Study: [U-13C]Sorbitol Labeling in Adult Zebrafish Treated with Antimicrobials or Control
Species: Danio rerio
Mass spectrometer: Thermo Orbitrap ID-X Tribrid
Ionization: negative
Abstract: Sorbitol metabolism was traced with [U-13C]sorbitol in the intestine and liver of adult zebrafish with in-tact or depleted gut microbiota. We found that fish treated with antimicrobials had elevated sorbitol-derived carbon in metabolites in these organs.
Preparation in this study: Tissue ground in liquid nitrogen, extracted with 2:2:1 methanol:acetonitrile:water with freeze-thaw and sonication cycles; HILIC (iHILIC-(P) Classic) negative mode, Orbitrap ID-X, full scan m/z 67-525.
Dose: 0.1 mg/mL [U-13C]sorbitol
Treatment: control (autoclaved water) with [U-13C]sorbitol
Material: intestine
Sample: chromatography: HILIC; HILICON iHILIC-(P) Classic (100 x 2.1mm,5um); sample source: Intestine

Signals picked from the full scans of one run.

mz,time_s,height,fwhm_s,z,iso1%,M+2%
94.981,58,7.7e4,59,-,-,-
130.087,58,1.9e4,66,-,-,-
112.052,58,2.2e4,46,-,-,-
75.009,58,6.2e3,22,-,-,-
209.949,59,4.5e3,37,1,11,-
89.024,61,7.7e4,9,-,-,-
121.031,63,4.4e3,17,-,-,-
146.969,65,6.5e3,50,-,-,-
146.970,65,4.1e3,6,-,-,-
124.040,66,4.2e3,26,-,-,-
142.020,67,2.0e4,37,-,-,-
162.982,68,5.4e4,12,-,-,-
103.040,68,2.0e4,61,-,-,-
182.989,69,1.1e5,33,-,-,-
156.001,69,7.0e3,69,-,-,-
356.171,69,6.6e3,7,-,-,-
498.930,70,7.8e3,4,-,-,-
243.009,70,7.1e3,24,-,-,-
510.312,70,4.6e3,3,-,-,-
199.170,70,4.3e3,7,-,-,-
473.283,71,1.5e5,4,1,25,4
699.497,71,4.0e4,4,1,40,-
495.315,71,3.5e4,4,1,30,4
507.315,71,3.0e4,4,1,32,42
413.270,71,2.7e4,5,1,25,-
775.528,71,1.6e4,4,1,56,22
701.512,71,1.4e4,3,1,34,-
270.101,71,1.4e4,23,-,-,-
727.528,71,1.0e4,3,1,41,-
773.512,71,8.7e3,4,1,50,-
96.168,71,8.7e3,3,-,-,-
295.191,71,7.8e3,7,-,-,-
429.264,71,7.5e3,5,1,32,-
96.167,71,5.9e3,3,-,-,-
510.356,71,5.2e3,3,-,-,-
817.502,71,5.2e3,3,-,-,-
685.481,71,5.1e3,3,1,66,-
441.224,71,4.7e3,5,-,-,-
751.528,71,4.5e3,4,1,62,-
797.560,71,3.8e3,4,-,-,-
525.325,71,1.4e5,4,1,25,2
747.497,71,9.1e4,4,1,45,13
298.943,71,4.5e4,4,-,-,-
721.481,71,2.5e4,4,1,46,-
541.321,71,1.5e4,5,1,35,-
733.481,71,1.3e4,4,1,58,24
769.530,71,1.1e4,4,1,68,58
725.512,71,1.0e4,4,1,47,-
841.529,71,9.7e3,4,1,63,-
331.060,71,9.3e3,4,-,-,-
793.529,71,8.2e3,4,1,59,-
523.309,71,7.3e3,4,1,31,-
733.518,71,6.7e3,4,1,40,-
527.341,71,4.8e3,3,-,-,-
771.497,71,4.7e3,4,1,72,-
761.512,71,4.7e3,3,1,55,-
849.564,71,4.2e3,3,-,-,-
391.020,71,4.0e3,4,-,-,-
101.025,71,3.9e3,3,-,-,-
477.304,71,3.7e3,4,-,-,-
707.466,71,3.7e3,3,-,-,-
279.163,72,8.5e4,5,-,-,-
120.038,72,5.5e4,13,1,15,-
543.336,72,3.9e4,4,1,29,-
339.200,72,3.7e4,5,1,17,-
407.092,72,1.6e4,4,1,21,-
773.534,72,1.4e4,3,1,69,-
723.497,72,1.3e4,4,1,49,-
217.003,72,1.3e4,54,-,-,-
119.032,72,9.7e3,2,-,-,-
409.369,72,7.5e3,4,-,-,-
795.544,72,5.2e3,4,1,61,-
325.184,72,7.5e4,5,-,-,-
481.299,72,2.9e4,4,1,29,-
727.551,72,2.0e4,2,1,62,-
277.075,72,1.9e4,5,1,13,-
747.518,72,1.5e4,5,1,47,80
745.481,72,1.1e4,3,1,53,-
317.139,72,9.5e3,4,-,-,-
703.471,72,8.5e3,3,1,45,-
96.970,72,7.5e3,3,-,-,-
395.353,72,5.9e3,2,-,-,-
695.466,72,5.5e3,2,-,-,-
731.502,72,5.4e3,3,-,-,-
705.487,72,5.3e3,3,-,-,-
745.503,72,5.3e3,3,-,-,-
729.486,72,3.7e3,3,-,-,-
239.067,73,1.3e5,4,1,9,-
311.168,73,7.0e4,5,-,-,-
699.520,73,6.6e4,4,1,45,22
719.466,73,6.3e4,4,1,42,-
651.520,73,3.8e4,4,1,42,-
369.337,73,2.4e4,4,-,-,-
677.536,73,2.3e4,3,1,36,-
703.552,73,2.1e4,3,1,39,-
383.353,73,1.9e4,4,1,32,-
653.535,73,1.7e4,3,1,48,-
673.505,73,1.4e4,3,1,58,-
723.520,73,1.3e4,3,-,-,-
679.551,73,1.2e4,3,1,60,-
379.322,73,1.2e4,3,-,-,-
693.451,73,1.1e4,3,1,35,-
483.315,73,7.0e3,3,-,-,-
697.505,73,6.8e3,1,-,-,-
156.998,73,6.2e3,30,-,-,-
477.268,73,4.0e3,3,-,-,-
274.039,73,2.4e4,4,-,-,-
675.520,73,1.7e4,3,1,46,-
671.466,73,1.1e4,2,-,-,-
377.197,73,7.0e3,3,-,-,-
697.481,73,5.2e3,3,-,-,-
381.338,74,3.1e4,4,-,-,-
249.149,74,2.6e4,3,-,-,-
266.151,74,2.0e4,5,-,-,-
341.306,74,1.6e4,4,-,-,-
355.322,74,3.3e4,4,-,-,-
445.369,74,1.9e4,5,-,-,-
359.296,74,1.7e4,2,-,-,-
326.187,74,1.5e4,4,-,-,-
429.373,74,1.4e4,3,-,-,-
165.041,74,8.6e3,2,-,-,-
509.267,74,8.1e3,3,-,-,-
337.311,75,8.3e4,5,-,-,-
297.152,75,3.6e4,4,-,-,-
295.122,75,3.0e4,3,-,-,-
365.342,75,2.9e4,5,1,34,-
418.300,75,2.8e4,4,-,-,-
275.042,75,2.5e4,3,-,-,-
489.395,75,1.2e4,3,-,-,-
357.280,75,1.5e5,5,1,22,-
657.489,75,9.3e4,4,-,-,-
335.296,75,1.8e4,3,-,-,-
478.263,75,1.7e4,4,-,-,-
261.026,76,1.2e5,3,-,-,-
409.236,76,4.7e4,4,-,-,-
365.206,76,4.5e4,4,-,-,-
325.218,76,2.9e4,5,-,-,-
346.206,76,2.8e4,3,-,-,-
291.054,76,2.8e4,3,-,-,-
443.337,76,2.7e4,5,-,-,-
339.327,76,2.5e4,2,-,-,-
390.268,76,2.5e4,3,-,-,-
559.330,76,2.4e4,2,-,-,-
263.022,76,1.8e4,3,-,-,-
327.483,76,1.6e4,4,-,-,-
425.210,76,1.2e4,2,-,-,-
386.237,76,1.0e5,4,1,30,-
81.808,76,9.1e4,5,-,-,-
358.206,76,7.8e4,4,-,-,-
328.246,76,7.7e4,5,-,-,-
388.252,76,7.1e4,3,1,29,-
423.221,76,7.1e4,5,-,-,-
322.247,76,3.7e4,6,-,-,-
524.305,76,3.7e4,3,-,-,-
432.221,76,3.5e4,3,-,-,-
297.280,76,3.1e4,5,-,-,-
437.267,76,3.1e4,5,-,-,-
317.249,76,2.8e4,3,-,-,-
412.253,76,2.7e4,4,-,-,-
82.059,76,2.5e4,4,-,-,-
70.312,76,2.0e4,5,-,-,-
335.259,76,1.9e4,2,-,-,-
354.174,76,1.3e5,6,1,29,-
344.190,76,1.0e5,3,-,-,-
631.473,76,9.8e4,4,1,62,-
356.267,76,7.9e4,4,-,-,-
360.221,76,7.5e4,3,-,-,-
406.206,76,6.0e4,4,-,-,-
380.190,76,5.7e4,4,-,-,-
437.291,76,4.7e4,6,-,-,-
382.205,76,3.9e4,2,-,-,-
69.809,76,3.8e4,2,-,-,-
82.060,76,3.7e4,5,-,-,-
378.175,76,3.4e4,3,-,-,-
311.295,76,3.1e4,5,-,-,-
318.174,76,2.6e4,4,-,-,-
436.253,76,2.3e4,5,-,-,-
81.934,76,2.0e4,4,-,-,-
333.279,76,1.7e4,6,-,-,-
75.808,76,1.7e4,6,-,-,-
343.264,76,1.7e4,3,-,-,-
328.225,77,1.1e5,4,-,-,-
332.190,77,1.1e5,3,-,-,-
81.809,77,1.1e5,5,-,-,-
629.458,77,9.8e4,4,1,50,-
173.424,77,8.5e4,4,-,-,-
295.264,77,4.9e4,7,-,-,-
658.492,77,4.9e4,4,-,-,-
390.229,77,4.8e4,5,-,-,-
191.180,77,4.1e4,4,-,-,-
633.488,77,3.8e4,4,1,41,-
339.254,77,3.5e4,4,-,-,-
70.313,77,3.5e4,4,-,-,-
257.227,77,3.4e4,4,-,-,-
611.504,77,3.3e4,4,1,56,-
75.305,77,2.0e4,5,-,-,-
75.809,77,2.0e4,5,-,-,-
82.313,77,1.9e4,6,-,-,-
401.291,77,1.8e4,3,-,-,-
299.259,77,1.8e4,5,-,-,-
75.304,77,1.8e4,5,-,-,-
75.734,77,1.7e4,4,-,-,-
293.248,77,1.4e4,4,-,-,-
78.456,77,1.2e4,4,-,-,-
321.243,77,1.4e5,6,-,-,-
417.322,77,1.4e5,6,1,28,-
284.246,77,1.0e5,5,1,21,-
315.233,77,8.0e4,5,-,-,-
173.423,77,6.8e4,6,-,-,-
364.213,77,5.5e4,4,-,-,-
69.809,77,5.4e4,4,-,-,-
330.174,77,5.2e4,6,-,-,-
341.269,77,4.7e4,4,-,-,-
271.228,77,4.2e4,4,-,-,-
356.190,77,3.9e4,3,-,-,-
497.294,77,3.1e4,4,-,-,-
361.259,77,3.0e4,4,-,-,-
605.457,77,2.9e4,3,-,-,-
375.220,77,2.9e4,4,-,-,-
352.136,77,2.8e4,2,-,-,-
635.505,77,2.3e4,3,-,-,-
284.240,77,2.2e4,4,-,-,-
441.322,77,1.6e4,6,-,-,-
82.312,77,1.5e4,6,-,-,-
609.489,78,1.0e5,4,1,52,-
559.473,78,8.5e4,4,1,50,-
416.022,78,6.3e4,6,-,-,-
387.275,78,5.9e4,6,-,-,-
535.473,78,4.1e4,3,-,-,-
69.808,78,3.9e4,5,-,-,-
315.254,78,3.8e4,5,-,-,-
75.452,78,3.0e4,5,-,-,-
315.210,78,2.9e4,3,-,-,-
450.232,78,2.7e4,11,-,-,-
439.307,78,2.4e4,5,-,-,-
657.509,78,2.2e4,3,-,-,-
585.489,78,2.1e4,3,-,-,-
345.193,78,2.1e4,3,-,-,-
343.227,78,2.0e4,3,-,-,-
267.233,78,1.5e5,4,1,17,-
583.473,78,7.0e4,3,1,32,-
561.489,78,7.0e4,4,1,45,-
435.275,78,5.4e4,4,-,-,-
581.457,78,4.3e4,4,1,37,-
403.306,78,3.5e4,4,-,-,-
605.406,78,2.9e4,4,-,-,-
327.421,78,2.5e4,5,-,-,-
563.504,78,2.3e4,4,-,-,-
70.059,78,1.3e4,3,-,-,-
241.217,78,1.5e5,5,1,13,-
249.186,78,3.7e4,5,-,-,-
411.275,78,3.2e4,4,-,-,-
375.275,78,3.1e4,5,-,-,-
463.307,78,2.2e4,3,-,-,-
128.035,78,1.3e4,3,-,-,-
251.201,79,9.2e4,5,1,25,-
275.201,79,8.1e4,4,-,-,-
195.139,79,5.0e4,3,-,-,-
301.209,79,2.8e4,4,-,-,-
391.297,79,2.0e4,6,-,-,-
257.139,79,1.8e4,2,-,-,-
156.990,79,1.3e4,2,-,-,-
388.279,79,1.1e4,3,-,-,-
265.217,79,3.4e4,6,-,-,-
352.159,79,3.1e4,7,-,-,-
295.227,79,2.4e4,6,-,-,-
130.087,79,1.6e4,10,-,-,-
328.159,80,8.1e4,6,1,21,-
361.261,80,2.6e4,3,-,-,-
888.575,80,2.0e4,6,1,62,-
285.207,80,1.2e4,4,-,-,-
699.520,80,1.2e4,5,-,-,-
316.158,80,1.1e4,8,-,-,-
865.502,80,1.1e4,4,-,-,-
257.220,80,7.5e3,3,-,-,-
247.170,80,2.5e4,5,-,-,-
211.133,80,1.8e4,3,-,-,-
213.186,80,9.4e4,5,1,14,-
424.216,80,5.1e4,9,-,-,-
454.227,80,3.1e4,5,-,-,-
197.118,80,1.4e4,5,-,-,-
121.039,80,1.4e4,2,-,-,-
255.124,80,1.4e4,5,-,-,-
510.334,80,7.7e3,2,-,-,-
306.174,80,7.5e3,4,-,-,-
524.305,80,7.5e3,2,-,-,-
326.143,81,1.0e5,7,1,23,-
844.606,81,1.8e4,8,-,-,-
843.594,81,1.5e4,7,-,-,-
281.264,81,1.4e4,5,-,-,-
404.247,81,1.2e4,3,-,-,-
316.122,81,1.1e4,9,-,-,-
314.143,81,1.0e4,4,-,-,-
255.245,81,9.1e3,2,-,-,-
606.409,81,7.1e3,5,-,-,-
773.533,81,6.1e3,3,-,-,-
816.576,81,9.5e4,7,1,55,-
818.591,81,5.1e4,7,1,48,-
890.591,81,3.1e4,5,1,46,-
746.513,81,2.9e4,7,1,57,-
910.553,81,2.2e4,4,-,-,-
836.541,81,1.8e4,4,1,62,-
297.243,81,1.7e4,5,-,-,-
786.507,81,1.7e4,4,1,60,-
748.527,81,1.3e4,5,-,-,-
435.240,81,1.3e4,3,-,-,-
737.496,81,1.2e4,3,-,-,-
426.232,81,1.1e4,4,-,-,-
774.544,81,9.8e3,2,-,-,-
621.416,81,9.1e3,5,-,-,-
277.181,81,8.1e3,3,-,-,-
342.174,81,7.3e3,4,-,-,-
810.528,81,7.3e3,4,-,-,-
739.512,81,7.3e3,3,-,-,-
340.158,81,7.2e3,3,-,-,-
838.560,82,4.1e4,5,1,56,-
806.498,82,3.9e4,5,1,40,-
840.575,82,2.6e4,7,1,45,-
788.523,82,1.7e4,3,-,-,-
867.594,82,1.6e4,4,-,-,-
304.159,82,1.5e4,5,-,-,-
808.512,82,1.3e4,5,-,-,-
400.180,82,4.8e4,6,1,26,-
881.518,82,3.5e4,5,1,53,-
842.591,82,2.8e4,6,-,-,-
422.201,82,2.7e4,7,-,-,-
555.273,82,2.7e4,7,1,32,-
378.231,82,2.6e4,5,-,-,-
907.534,82,1.8e4,6,-,-,-
845.609,82,1.2e4,2,-,-,-
622.404,82,1.1e4,5,-,-,-
227.038,82,8.8e3,5,-,-,-
374.128,82,8.2e3,4,-,-,-
790.561,82,7.6e3,4,-,-,-
863.562,82,7.0e3,5,-,-,-
895.534,82,6.1e3,3,-,-,-
309.171,82,1.5e5,6,1,18,-
885.549,82,8.3e4,5,1,50,18
834.529,82,7.1e4,5,1,45,-
762.508,82,6.2e4,5,1,54,28
290.143,82,1.7e4,7,-,-,-
736.492,82,1.6e4,6,-,-,-
573.310,82,1.3e4,5,-,-,-
269.212,82,1.1e4,7,-,-,-
324.128,82,1.1e4,7,-,-,-
855.502,82,1.0e4,4,-,-,-
183.103,82,8.3e3,6,-,-,-
119.038,82,7.7e3,3,-,-,-
330.155,82,6.1e3,4,-,-,-
529.320,83,1.1e5,7,1,33,-
221.154,83,8.9e4,4,1,17,-
236.105,83,8.4e4,5,1,14,-
286.202,83,5.5e4,4,-,-,-
374.200,83,3.7e4,5,1,23,-
220.146,83,2.5e4,5,-,-,-
376.216,83,2.5e4,5,-,-,-
318.228,83,2.1e4,4,-,-,-
790.539,83,2.1e4,7,1,45,-
509.258,83,1.1e4,7,-,-,-
336.148,83,9.7e3,4,-,-,-
789.527,83,9.5e3,5,-,-,-
432.206,83,9.4e3,4,-,-,-
400.217,83,6.5e3,3,-,-,-
714.508,83,6.4e3,3,-,-,-
185.154,83,1.4e5,4,1,10,-
883.533,83,5.0e4,5,1,54,-
119.037,83,4.2e4,6,-,-,-
909.549,83,3.4e4,5,-,-,-
398.201,83,2.5e4,7,-,-,-
525.289,83,1.8e4,10,-,-,-
859.533,83,1.7e4,6,1,58,-
468.243,83,1.3e4,7,-,-,-
229.144,83,1.2e4,7,-,-,-
833.518,83,1.0e4,4,-,-,-
479.265,83,8.0e3,5,-,-,-
410.200,83,6.3e3,3,-,-,-
331.149,83,5.6e3,2,-,-,-
861.549,84,1.9e4,5,1,79,-
426.196,84,1.5e4,7,-,-,-
466.227,84,1.4e4,6,-,-,-
291.135,84,1.2e4,4,-,-,-
738.507,84,1.2e4,3,-,-,-
786.530,84,1.2e4,7,-,-,-
397.188,84,8.6e3,3,-,-,-
300.127,84,9.0e4,7,1,19,-
372.185,84,2.3e4,9,1,34,-
857.518,84,1.8e4,5,1,56,-
394.169,84,1.7e4,7,1,38,-
297.171,84,1.6e4,7,-,-,-
169.087,84,1.5e4,5,-,-,-
301.627,84,1.2e4,2,-,-,-
287.206,84,1.1e4,4,-,-,-
362.200,84,1.0e4,8,-,-,-
197.154,84,8.2e3,5,-,-,-
314.106,84,8.0e3,3,-,-,-
73.294,84,7.3e3,5,-,-,-
174.956,84,7.0e3,5,-,-,-
457.264,84,5.6e3,4,-,-,-
370.169,85,1.5e5,5,1,19,8
348.185,85,1.0e5,7,1,18,-
